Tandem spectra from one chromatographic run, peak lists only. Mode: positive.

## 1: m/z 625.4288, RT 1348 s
219.2738 (32.1) 339.2503 (21.7) 440.3988 (66.0) 562.5831 (27.0) 565.4507 (21.7) 567.4341 (31.2) 580.4650 (24.1) 590.3908 (17.2) 607.3715 (100.0) 608.3932 (63.5)

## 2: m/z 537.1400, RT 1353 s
149.0441 (26.6) 281.0500 (28.7) 282.0500 (29.4) 299.0605 (36.2) 300.0610 (39.9) 322.9133 (24.5) 415.0345 (12.7) 416.0351 (37.1) 419.8506 (43.8) 478.8632 (100.0)

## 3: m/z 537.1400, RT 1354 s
281.0758 (11.6) 281.9923 (14.4) 419.8511 (5.8) 477.7836 (7.9) 478.8702 (11.7) 493.3865 (6.2) 504.1037 (39.6) 518.5327 (5.6) 519.4943 (16.8) 520.1486 (100.0)

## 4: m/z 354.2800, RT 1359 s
103.0321 (100.0) 175.0476 (67.9) 266.9652 (58.2) 309.1906 (4.5) 336.4063 (13.3) 337.2189 (35.2)

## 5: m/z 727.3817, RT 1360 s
184.1154 (7.3) 607.7302 (16.3) 629.5779 (67.2) 633.6094 (9.1) 653.1407 (7.1) 667.5970 (11.2) 668.6106 (20.1) 669.5668 (100.0) 708.8606 (8.6) 709.5940 (24.6)

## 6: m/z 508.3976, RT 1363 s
307.1435 (42.0) 444.7050 (9.1) 445.3409 (100.0) 463.3018 (38.5) 490.3347 (13.1)

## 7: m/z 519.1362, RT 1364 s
255.1255 (5.2) 280.9849 (74.7) 297.1408 (6.0) 456.2906 (5.3) 459.3177 (12.4) 473.3777 (8.7) 475.4326 (5.9) 500.5466 (10.2) 501.4375 (32.8) 503.0610 (100.0)

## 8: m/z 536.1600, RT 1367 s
149.0441 (63.8) 167.0545 (14.3) 221.0831 (10.8) 281.0498 (72.7) 299.0603 (100.0) 344.9745 (28.1) 359.0268 (14.2) 415.0344 (29.5) 417.8549 (22.4) 476.8678 (11.2)

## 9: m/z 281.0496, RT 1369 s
123.0954 (8.0) 179.1416 (6.1) 207.1221 (5.4) 211.2168 (6.4) 221.0677 (37.4) 223.0481 (5.7) 235.1924 (11.9) 245.1617 (18.0) 263.1758 (100.0) 264.2759 (12.2)

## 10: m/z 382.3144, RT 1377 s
103.1081 (100.0) 175.1070 (60.8) 269.2137 (9.1) 319.2300 (7.6) 322.1711 (18.1) 326.2213 (8.3) 337.2301 (31.1) 341.2291 (10.9) 364.2723 (45.8) 365.3063 (17.4)

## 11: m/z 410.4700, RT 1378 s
123.0982 (2.8) 216.9329 (29.0) 328.2257 (2.4) 347.1952 (1.9) 350.2427 (2.3) 365.2776 (9.4) 369.2142 (2.3) 392.2874 (14.8) 393.3449 (11.7) 410.4691 (100.0)

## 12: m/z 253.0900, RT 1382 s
59.0873 (10.9) 127.1334 (5.0) 193.0761 (14.0) 195.0039 (33.5) 197.1663 (11.0) 207.1654 (11.9) 210.9463 (73.0) 217.1553 (14.5) 235.1703 (100.0) 236.1040 (7.5)

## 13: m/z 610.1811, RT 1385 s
149.0442 (48.2) 221.0835 (53.3) 239.0940 (26.1) 281.0498 (32.2) 285.0085 (100.0) 299.0607 (45.2) 344.9751 (14.6) 355.0684 (94.9) 400.9836 (26.5) 418.9934 (16.1)

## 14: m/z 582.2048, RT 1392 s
223.0502 (5.1) 355.0781 (7.8) 371.0904 (100.0) 519.2925 (28.7) 525.4476 (6.3) 526.1929 (17.1) 537.4920 (11.9) 563.5765 (4.9) 564.4296 (12.0) 565.5377 (9.3)

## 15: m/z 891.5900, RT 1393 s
597.3718 (28.5) 688.9047 (24.3) 706.6147 (97.6) 804.6769 (28.4) 815.7070 (56.8) 828.6359 (21.5) 831.6543 (33.3) 832.5388 (25.9) 855.6808 (47.2) 873.6544 (100.0)

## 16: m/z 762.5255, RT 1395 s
184.0192 (21.7) 577.6152 (100.0) 744.5465 (12.4)

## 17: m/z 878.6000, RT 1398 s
597.3788 (9.7) 759.5195 (10.2) 777.5151 (10.4) 791.4436 (5.3) 815.5806 (100.0) 833.5138 (4.3) 860.5704 (12.9)

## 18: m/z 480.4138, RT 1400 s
173.0935 (5.0) 184.1088 (13.3) 336.3700 (4.2) 379.3981 (100.0) 417.2854 (8.6) 435.3768 (11.2) 462.3739 (14.4) 463.3743 (6.0) 480.4155 (12.3)

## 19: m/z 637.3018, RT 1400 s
165.0304 (11.6) 184.0723 (12.9) 297.1235 (10.7) 337.0222 (11.0) 353.1860 (77.6) 393.0846 (22.9) 525.1711 (49.5) 525.2382 (11.9) 581.2285 (100.0) 581.3047 (38.4)

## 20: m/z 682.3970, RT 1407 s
353.1863 (30.0) 525.2150 (7.2) 581.2777 (52.0) 637.3391 (100.0)

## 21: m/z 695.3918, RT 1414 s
184.0723 (22.5) 185.0770 (4.0) 353.1852 (15.4) 581.2780 (37.9) 637.3383 (100.0)

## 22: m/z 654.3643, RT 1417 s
469.4587 (12.2) 573.6071 (6.0) 590.5918 (4.5) 591.5342 (20.9) 598.3884 (4.2) 609.5853 (12.0) 636.5387 (15.3) 637.3843 (100.0)

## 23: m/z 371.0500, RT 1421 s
128.9584 (12.8) 146.9527 (8.4) 194.9579 (18.9) 241.1105 (11.1) 259.0977 (36.1) 294.9127 (9.7) 328.9251 (100.0) 352.3991 (8.6) 353.1486 (24.7) 355.0520 (57.6)

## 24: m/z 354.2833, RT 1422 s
103.0478 (100.0) 175.0232 (76.7) 266.9591 (4.0) 309.2613 (4.4) 336.2962 (13.8) 337.2028 (38.6)

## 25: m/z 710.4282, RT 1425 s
184.0726 (25.4) 353.1860 (20.4) 525.2106 (4.4) 581.2771 (46.4) 637.3387 (100.0)

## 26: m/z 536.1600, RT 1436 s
149.0443 (44.3) 167.0546 (12.0) 221.0834 (11.3) 281.0501 (76.4) 299.0606 (100.0) 344.9747 (15.4) 359.0272 (17.8) 415.0351 (60.1) 417.8555 (19.9) 476.8685 (47.9)

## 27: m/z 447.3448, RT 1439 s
99.0915 (4.7) 141.0466 (18.8) 289.1259 (29.1) 307.1432 (10.6) 343.1460 (6.0) 429.3591 (11.6) 431.0508 (100.0)

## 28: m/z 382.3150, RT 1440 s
103.0101 (100.0) 175.1293 (52.2) 319.3852 (4.9) 322.3107 (11.4) 337.3367 (31.7) 347.3332 (6.8) 364.2714 (40.8) 365.2892 (17.7)

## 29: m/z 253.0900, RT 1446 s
123.1481 (6.9) 169.0797 (6.4) 179.1754 (9.9) 193.0568 (14.2) 195.0748 (48.0) 197.0811 (10.6) 207.2080 (13.6) 211.0047 (91.3) 217.2136 (20.6) 235.1852 (100.0)

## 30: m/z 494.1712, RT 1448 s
184.0287 (6.8) 431.2924 (54.4) 434.2805 (19.5) 436.4096 (9.8) 449.3279 (100.0) 458.3145 (10.8) 467.4731 (11.5) 475.4188 (48.7) 476.3625 (82.1) 477.4504 (14.0)

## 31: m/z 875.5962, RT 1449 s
184.0725 (100.0) 185.0755 (10.2) 274.2526 (7.1) 311.2914 (13.3) 312.2964 (9.6) 336.1987 (7.7) 390.1665 (6.8) 449.7274 (7.0) 462.2509 (7.0) 504.4516 (6.7)

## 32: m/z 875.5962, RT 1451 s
311.3545 (7.2) 690.7865 (27.4) 761.6495 (21.5) 788.6267 (7.0) 815.5765 (7.4) 816.5570 (8.8) 817.7068 (100.0) 839.7920 (7.9) 857.6276 (48.9) 858.7802 (13.7)

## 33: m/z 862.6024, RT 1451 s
120.9657 (9.6) 163.1111 (6.2) 184.0724 (100.0) 207.9969 (53.8) 219.1731 (6.5) 336.1903 (9.1) 498.2913 (5.3) 655.5655 (10.7) 677.5374 (9.6) 721.4921 (4.0)

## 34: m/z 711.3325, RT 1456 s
184.0499 (28.4) 571.5874 (52.1) 614.5352 (38.6) 631.5739 (31.9) 649.6240 (43.0) 652.4794 (45.8) 653.5254 (25.7) 654.3208 (79.9) 667.4841 (34.5) 694.5187 (100.0)

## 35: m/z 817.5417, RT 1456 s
163.1111 (30.2) 184.0723 (66.8) 185.0759 (8.7) 219.1732 (100.0) 336.1898 (48.9) 364.1849 (12.4) 386.1695 (14.5) 442.2299 (5.5) 492.2105 (16.9) 498.2933 (13.0)

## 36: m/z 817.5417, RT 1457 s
576.2903 (97.3) 582.4351 (13.2) 599.4818 (15.1) 604.4242 (11.1) 631.8813 (22.2) 632.5054 (79.2) 688.4291 (34.3) 705.4572 (25.8) 761.4987 (100.0) 799.5945 (14.8)

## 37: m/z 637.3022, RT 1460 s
184.0723 (7.5) 337.0228 (10.2) 393.0849 (21.1) 449.1475 (5.6) 469.1148 (4.4) 525.1772 (48.4) 581.2395 (100.0) 637.3016 (79.7)

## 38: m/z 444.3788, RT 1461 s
100.1118 (23.1) 233.1537 (7.2) 261.9958 (4.2) 311.2932 (100.0) 444.3756 (18.4)

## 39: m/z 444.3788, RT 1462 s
311.2868 (72.8) 321.2325 (10.8) 339.1639 (8.9) 363.0649 (14.7) 381.2628 (48.6) 384.4286 (10.6) 399.2540 (100.0) 426.2348 (29.3) 427.3606 (35.0) 429.1888 (17.8)

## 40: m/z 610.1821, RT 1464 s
149.0441 (47.2) 221.0833 (58.0) 239.0936 (27.1) 266.9980 (17.6) 281.0498 (36.0) 285.0083 (100.0) 299.0605 (46.7) 344.9749 (16.6) 355.0682 (99.3) 400.9827 (26.4)

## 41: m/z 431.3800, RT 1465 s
98.9838 (100.0) 149.0439 (7.2) 208.9519 (29.8) 210.9488 (14.9) 311.2932 (13.6) 312.2960 (22.3) 343.0143 (14.9) 359.0271 (4.9) 361.0247 (25.7)

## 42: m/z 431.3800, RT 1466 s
208.9685 (17.3) 228.1813 (20.2) 237.0471 (14.9) 244.1109 (53.7) 311.3554 (19.0) 312.3191 (30.9) 318.8817 (53.2) 320.8866 (100.0) 342.9680 (62.3) 413.3503 (21.3)

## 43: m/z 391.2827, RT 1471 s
113.1325 (30.2) 148.9856 (97.3) 166.9550 (19.5) 261.2144 (18.2) 279.1004 (100.0) 373.3654 (13.6)

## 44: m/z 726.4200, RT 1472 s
181.0246 (14.8) 184.0721 (23.0) 267.1479 (4.1) 369.1805 (100.0) 447.1680 (32.0) 543.4945 (4.6)

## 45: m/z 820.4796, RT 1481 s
184.0107 (12.0) 621.5181 (9.1) 635.6384 (82.8) 661.5664 (11.9) 733.5741 (10.3) 762.5995 (10.5) 773.5037 (63.1) 789.4482 (100.0) 801.8154 (16.6) 802.6320 (98.1)

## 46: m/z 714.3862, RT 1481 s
181.0252 (34.2) 184.0723 (14.6) 189.0303 (6.7) 245.0926 (8.5) 283.1079 (13.7) 313.1187 (37.8) 369.1812 (100.0) 557.2040 (46.9) 613.2664 (52.5) 669.3290 (14.3)

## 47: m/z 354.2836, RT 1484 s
103.0488 (100.0) 175.0311 (70.0) 336.3267 (8.8) 337.2244 (35.1)

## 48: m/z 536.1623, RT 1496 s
149.0441 (59.7) 167.0545 (11.8) 221.0830 (11.2) 281.0499 (73.9) 299.0604 (100.0) 344.9747 (22.9) 359.0269 (15.3) 415.0347 (43.4) 417.8553 (23.9) 476.8684 (21.9)

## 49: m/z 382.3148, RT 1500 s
103.1060 (100.0) 175.0394 (65.4) 321.8754 (6.1) 323.3866 (4.3) 336.6723 (10.6) 337.2941 (27.6) 364.3139 (54.6) 365.3310 (20.6)

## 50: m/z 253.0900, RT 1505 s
111.1293 (4.7) 169.0513 (5.6) 193.0370 (11.2) 195.0029 (30.9) 207.2121 (11.5) 210.9470 (63.0) 217.1855 (17.4) 235.1429 (100.0)

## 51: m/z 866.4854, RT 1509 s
663.6594 (6.4) 681.6139 (100.0) 779.4983 (10.6) 806.7021 (13.4) 807.7009 (8.0) 819.5701 (51.0) 830.6394 (15.5) 834.6179 (12.4) 835.6011 (36.9) 848.7069 (47.0)

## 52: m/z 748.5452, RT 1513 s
183.9634 (100.0) 364.2471 (29.4) 385.1851 (15.0) 563.5029 (19.8) 605.7285 (22.8) 607.4645 (8.7) 689.6263 (19.7) 713.4703 (7.2) 730.5818 (78.1) 731.5269 (12.2)

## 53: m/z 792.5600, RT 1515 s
605.6986 (14.6) 606.7201 (20.0) 607.6381 (100.0) 651.5673 (15.1) 774.6901 (14.8)

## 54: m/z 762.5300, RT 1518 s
184.0285 (25.8) 577.5614 (100.0) 621.6659 (6.4) 699.3984 (13.6) 744.5520 (9.5)

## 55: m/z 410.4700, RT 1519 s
97.0823 (10.7) 216.9991 (46.4) 350.3049 (24.4) 352.2328 (12.1) 365.3424 (37.3) 369.0237 (10.3) 374.3664 (8.9) 375.2473 (10.2) 392.3193 (100.0) 393.2390 (40.9)

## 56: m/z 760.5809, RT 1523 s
183.9823 (100.0) 281.0580 (9.2) 283.0651 (6.3) 431.1558 (8.4) 504.3296 (6.2) 505.1928 (14.3) 575.5776 (23.6) 619.5865 (6.6) 742.5431 (13.7) 743.5748 (6.9)

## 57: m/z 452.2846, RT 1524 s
258.2716 (17.3) 279.1179 (5.3) 389.3463 (18.9) 392.3748 (6.3) 394.3135 (5.2) 407.2932 (100.0) 416.3196 (6.0) 433.5147 (7.5) 434.3918 (48.6) 435.4524 (25.0)

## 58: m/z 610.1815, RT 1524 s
149.0443 (16.2) 221.0834 (26.8) 239.0937 (12.4) 281.0499 (14.1) 285.0086 (31.1) 299.0606 (21.2) 355.0686 (100.0) 400.9833 (11.1) 415.0348 (9.8) 418.9935 (6.7)

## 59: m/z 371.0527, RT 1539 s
129.0706 (10.0) 146.9893 (7.4) 195.0143 (21.3) 241.1355 (9.5) 259.1828 (39.0) 295.0392 (12.5) 310.8292 (12.3) 329.0539 (100.0) 353.1857 (24.6) 355.1845 (30.7)

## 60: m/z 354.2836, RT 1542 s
103.0293 (100.0) 175.0224 (78.8) 336.2919 (10.9) 337.2162 (38.6)

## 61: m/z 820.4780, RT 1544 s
635.5748 (54.6) 679.5776 (29.2) 733.5521 (10.9) 760.4214 (9.1) 773.5250 (63.4) 784.5980 (18.1) 789.5156 (100.0) 790.5225 (7.6) 801.6996 (10.5) 802.5735 (94.2)

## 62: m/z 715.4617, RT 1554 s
219.1322 (39.5) 420.3339 (53.2) 509.2443 (28.1) 583.4008 (31.0) 595.4219 (52.1) 617.5862 (75.0) 659.3081 (93.4) 670.5176 (31.6) 697.4913 (100.0) 698.5625 (42.2)

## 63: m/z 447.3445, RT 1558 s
99.1009 (16.5) 141.0560 (70.0) 289.0532 (100.0) 307.2148 (33.8) 387.4011 (13.7) 402.3178 (10.2) 429.3575 (28.7) 430.4724 (9.9) 431.1799 (63.6) 447.3482 (10.4)

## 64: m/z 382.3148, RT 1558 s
103.0750 (100.0) 201.1300 (4.6) 281.7869 (5.1) 323.2234 (7.2) 326.1789 (9.2)

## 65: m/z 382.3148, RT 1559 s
103.0261 (100.0) 175.0573 (61.3) 319.2703 (4.6) 322.2655 (8.3) 324.3600 (7.3) 326.3519 (6.3) 337.2329 (29.2) 346.3774 (5.5) 364.3009 (59.4) 365.2647 (17.4)

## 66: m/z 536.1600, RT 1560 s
149.0441 (49.9) 167.0546 (11.1) 221.0835 (12.0) 281.0498 (78.7) 299.0604 (100.0) 344.9747 (14.7) 359.0269 (15.4) 415.0347 (57.4) 417.8553 (18.7) 476.8683 (36.1)

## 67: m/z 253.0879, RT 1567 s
113.1217 (4.7) 139.0987 (6.3) 169.0640 (7.8) 193.0558 (14.0) 194.9926 (46.4) 207.2190 (10.9) 210.9908 (72.0) 211.8984 (5.1) 217.1856 (21.7) 235.2310 (100.0)

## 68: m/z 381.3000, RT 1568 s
269.2431 (10.8) 307.2877 (5.4) 317.3292 (5.8) 321.1909 (22.4) 325.2704 (40.0) 335.3768 (12.5) 336.3020 (11.1) 345.2503 (14.5) 363.2739 (100.0) 364.2531 (12.8)

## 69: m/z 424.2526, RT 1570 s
230.2698 (13.4) 343.3060 (12.0) 350.3458 (12.8) 364.3579 (10.4) 365.3696 (9.6) 366.4012 (9.2) 379.3772 (45.1) 388.2531 (16.5) 406.4523 (100.0) 407.3748 (32.6)

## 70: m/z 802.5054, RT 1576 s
184.0154 (10.3) 617.5396 (100.0) 661.5601 (20.2) 682.9028 (6.2) 704.6069 (5.3) 742.6146 (9.4) 743.5613 (10.1) 744.5378 (7.0) 766.4127 (8.0) 784.5875 (58.6)

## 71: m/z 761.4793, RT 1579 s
183.9965 (22.5) 219.0857 (17.2) 220.1502 (9.1) 577.5435 (100.0) 621.6158 (9.5) 689.4996 (4.4) 744.5747 (8.3) 745.4789 (7.1)

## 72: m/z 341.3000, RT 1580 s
97.1238 (30.3) 111.1112 (13.9) 249.2783 (16.5) 267.3138 (49.6) 281.3242 (56.7) 282.7238 (11.0) 285.2733 (100.0) 299.1859 (29.6) 323.2412 (64.2) 324.2681 (19.6)

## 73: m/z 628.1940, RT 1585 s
223.0797 (35.8) 341.3073 (74.7) 342.2832 (17.5) 355.0841 (24.1) 371.0726 (100.0) 445.1238 (32.1) 593.1347 (36.9) 609.8477 (12.4) 610.9493 (18.5) 611.6307 (9.5)

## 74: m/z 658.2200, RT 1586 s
223.0190 (24.1) 355.1135 (19.7) 356.0999 (16.2) 357.0695 (39.2) 371.1073 (57.0) 372.1202 (42.4) 373.1090 (100.0) 445.1718 (16.7) 447.1571 (44.0) 595.0502 (35.9)

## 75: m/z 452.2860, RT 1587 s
389.2144 (16.3) 392.2458 (5.7) 394.3218 (6.9) 407.2652 (100.0) 410.9025 (5.2) 433.4770 (5.2) 434.4392 (31.8) 435.4461 (19.7)

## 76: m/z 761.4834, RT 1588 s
184.0222 (62.1) 184.9780 (9.5) 219.1138 (100.0) 506.2064 (9.3) 576.6332 (24.0) 688.4891 (12.7) 702.4146 (7.2) 703.4877 (6.9) 743.6692 (21.0) 744.5503 (24.9)

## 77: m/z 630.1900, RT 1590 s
222.9851 (32.8) 224.9342 (22.1) 357.0173 (37.5) 371.1279 (51.0) 372.1371 (38.7) 373.0606 (100.0) 447.1036 (48.5) 595.1575 (81.0) 612.4858 (32.6) 613.3616 (21.7)

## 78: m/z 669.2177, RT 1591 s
484.4803 (54.2) 545.4644 (49.7) 549.6159 (37.2) 571.4835 (100.0) 606.5375 (42.7) 611.5095 (32.8) 613.3369 (93.2) 639.3134 (30.4) 650.4969 (39.8) 651.5214 (66.4)

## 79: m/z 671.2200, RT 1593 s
433.2846 (24.0) 551.5441 (33.0) 553.8695 (31.5) 573.6052 (96.6) 589.5770 (34.5) 607.6501 (25.4) 613.1406 (49.5) 652.4634 (70.0) 653.4725 (100.0) 654.4062 (32.4)

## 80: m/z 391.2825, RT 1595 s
71.0774 (16.6) 113.0399 (46.4) 141.0502 (7.1) 148.9617 (100.0) 166.9633 (23.0) 233.0575 (18.3) 251.0810 (7.2) 261.1561 (44.6) 279.0782 (99.0) 373.2777 (11.7)

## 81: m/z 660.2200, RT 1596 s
224.9955 (25.3) 357.0297 (51.8) 359.0321 (32.7) 372.0794 (33.5) 373.0427 (100.0) 374.0495 (52.2) 375.0452 (71.9) 447.0841 (30.9) 449.1066 (41.9) 597.1469 (56.0)

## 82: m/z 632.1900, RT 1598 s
373.1609 (70.6) 375.1139 (100.0) 449.2092 (42.4) 533.4434 (43.2) 574.5174 (61.8) 587.5074 (39.3) 597.1203 (53.8) 613.6074 (55.3) 614.4448 (93.1) 615.4191 (45.7)

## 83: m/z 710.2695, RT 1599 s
355.2313 (26.0) 569.5818 (21.3) 611.4736 (18.8) 629.6243 (15.5) 647.5288 (14.6) 650.5691 (20.1) 665.4948 (100.0) 682.5819 (22.4) 692.6279 (53.7) 693.6317 (25.5)

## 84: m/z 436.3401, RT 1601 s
98.9837 (32.5) 100.1117 (100.0) 103.0004 (5.0) 149.0226 (23.3) 153.8955 (5.2) 168.0868 (4.7) 370.1049 (4.8) 394.8436 (7.8) 423.8980 (5.2) 426.2027 (5.1)

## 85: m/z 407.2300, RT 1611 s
108.9771 (12.4) 111.1163 (90.2) 136.9719 (100.0) 164.9664 (12.2) 182.9772 (18.5)

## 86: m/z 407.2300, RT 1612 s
111.1144 (7.2) 182.9328 (12.6) 277.0378 (28.8) 295.0241 (100.0) 389.3740 (8.6)

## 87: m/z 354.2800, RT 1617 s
103.0486 (100.0) 175.0455 (76.0) 266.9948 (29.6) 336.2988 (9.4) 337.2380 (33.3)

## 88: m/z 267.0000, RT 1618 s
155.0538 (8.4) 169.1867 (26.3) 207.2011 (12.7) 209.1488 (7.7) 211.1215 (28.5) 221.2496 (14.6) 225.2364 (9.4) 239.2348 (10.7) 248.2531 (12.8) 249.2002 (100.0)

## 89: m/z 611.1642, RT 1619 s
149.0441 (72.1) 221.0836 (66.3) 222.0835 (30.6) 281.0510 (31.4) 285.0082 (100.0) 286.0084 (65.2) 299.0602 (43.2) 300.0607 (34.5) 355.0680 (69.9) 356.0683 (92.2)

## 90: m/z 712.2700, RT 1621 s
494.3368 (48.0) 571.5135 (100.0) 612.7099 (42.8) 614.6113 (78.0) 636.3678 (39.9) 649.6027 (47.9) 667.3871 (75.7) 693.9572 (47.5) 694.6600 (97.0) 695.5178 (79.6)

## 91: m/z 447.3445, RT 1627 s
85.0824 (12.1) 99.1196 (14.4) 141.0458 (63.6) 289.0668 (86.0) 307.1628 (30.0) 335.2279 (19.9) 402.2700 (17.3) 429.3908 (27.8) 430.1860 (10.0) 431.0669 (100.0)

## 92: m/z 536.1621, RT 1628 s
149.0441 (66.2) 167.0546 (13.8) 221.0832 (12.0) 223.0621 (8.5) 281.0499 (74.4) 299.0604 (100.0) 344.9747 (35.7) 359.0265 (13.7) 415.0350 (17.8) 417.8554 (18.5)

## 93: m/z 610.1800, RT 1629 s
149.0442 (10.2) 221.0833 (20.2) 239.0940 (9.8) 281.0500 (10.7) 285.0085 (14.9) 299.0605 (16.4) 355.0684 (100.0) 400.9834 (7.6) 415.0352 (8.9)

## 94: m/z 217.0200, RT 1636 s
115.1435 (7.7) 155.1303 (67.8) 157.1106 (100.0) 158.1271 (14.1) 171.7992 (8.3) 173.1265 (54.0) 175.0952 (25.4) 176.0567 (89.2) 189.1330 (10.2) 199.1761 (95.3)

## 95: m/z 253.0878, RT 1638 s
179.1152 (5.5) 193.0815 (11.9) 195.0421 (46.6) 197.1602 (7.3) 207.2198 (5.1) 210.9628 (70.5) 217.1687 (20.9) 225.0743 (6.9) 235.1144 (100.0) 236.1058 (11.3)

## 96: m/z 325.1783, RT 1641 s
209.1206 (7.4) 213.1747 (7.3) 265.1758 (12.3) 267.1451 (12.9) 279.2259 (16.0) 280.1811 (11.6) 283.1705 (8.2) 289.2758 (20.5) 307.1714 (100.0) 308.2419 (10.7)

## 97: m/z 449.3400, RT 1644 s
337.3033 (14.0) 386.2590 (12.5) 389.2986 (32.7) 391.4129 (12.6) 393.1078 (45.7) 404.0757 (53.0) 405.2373 (13.5) 431.3713 (100.0) 432.3423 (36.1) 433.2082 (21.4)

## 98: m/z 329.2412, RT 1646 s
98.9838 (100.0) 116.9676 (11.5) 183.0619 (4.5) 195.0350 (16.7) 255.1185 (5.7) 268.2624 (15.9) 329.2418 (40.6)

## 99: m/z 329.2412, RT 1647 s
175.0271 (12.2) 176.9156 (5.9) 183.0365 (5.5) 197.1341 (5.5) 250.9624 (52.3) 252.9294 (100.0) 255.1813 (6.3) 268.2450 (18.8) 284.2276 (8.9) 311.1373 (24.3)

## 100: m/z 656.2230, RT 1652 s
206.9747 (7.5) 222.9968 (20.4) 297.1562 (5.6) 355.1695 (42.3) 371.0641 (100.0) 429.1085 (6.9) 445.1352 (39.0) 593.3691 (27.0) 638.4841 (13.8) 639.4454 (9.7)

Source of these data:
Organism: Mus musculus
Instrument: LTQ Orbitrap Velos
Method: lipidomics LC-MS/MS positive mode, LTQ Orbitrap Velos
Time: 1 days
Material: lung
Dataset: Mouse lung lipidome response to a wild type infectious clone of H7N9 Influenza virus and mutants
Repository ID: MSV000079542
